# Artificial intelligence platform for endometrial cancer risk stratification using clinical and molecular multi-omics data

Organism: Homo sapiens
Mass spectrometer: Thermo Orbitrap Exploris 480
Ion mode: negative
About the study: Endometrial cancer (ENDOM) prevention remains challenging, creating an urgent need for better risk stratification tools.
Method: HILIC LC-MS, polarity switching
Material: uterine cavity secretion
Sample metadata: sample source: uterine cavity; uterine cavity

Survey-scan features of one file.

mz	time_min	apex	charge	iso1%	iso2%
166.013	5.57	4.1e5	-	-	-
98.025	5.58	6.5e5	-	-	-
201.113	5.58	4.3e5	-	-	-
335.049	5.58	2.7e5	-	-	-
279.053	5.59	1.2e6	1	11	-
336.061	5.59	1.2e6	-	-	-
159.041	5.59	3.4e5	-	-	-
124.015	5.59	3.2e5	-	-	-
254.067	5.59	2.5e5	-	-	-
137.034	5.61	8.3e5	1	10	-
117.019	5.61	5.7e5	-	-	-
165.006	5.61	4.7e5	-	-	-
375.115	5.61	3.6e5	-	-	-
325.041	5.61	3.4e5	-	-	-
515.103	5.62	1.5e6	1	23	8
135.023	5.62	6.2e5	-	-	-
278.057	5.62	3.5e5	-	-	-
323.061	5.62	3.2e5	-	-	-
388.123	5.62	2.9e5	-	-	-
135.039	5.62	2.5e5	-	-	-
537.084	5.62	2.5e5	-	-	-
282.027	5.63	1.0e6	-	-	-
337.075	5.63	7.0e5	1	13	-
135.037	5.63	6.2e5	-	-	-
135.035	5.63	5.0e5	-	-	-
313.023	5.63	3.9e5	1	18	-
220.008	5.65	1.6e6	-	-	-
955.910	5.65	8.1e5	1	30	8
352.055	5.65	3.7e5	-	-	-
309.023	5.65	3.1e5	-	-	-
193.986	5.66	1.5e6	1	4	-
136.965	5.66	7.1e5	-	-	-
135.024	5.66	5.1e5	-	-	-
335.979	5.66	3.2e5	-	-	-
398.131	5.66	2.5e5	-	-	-
172.025	5.67	1.4e6	1	8	-
241.012	5.67	1.1e6	1	7	-
607.173	5.67	2.8e5	1	46	-
141.017	5.69	2.7e6	-	-	-
245.043	5.69	2.8e5	-	-	-
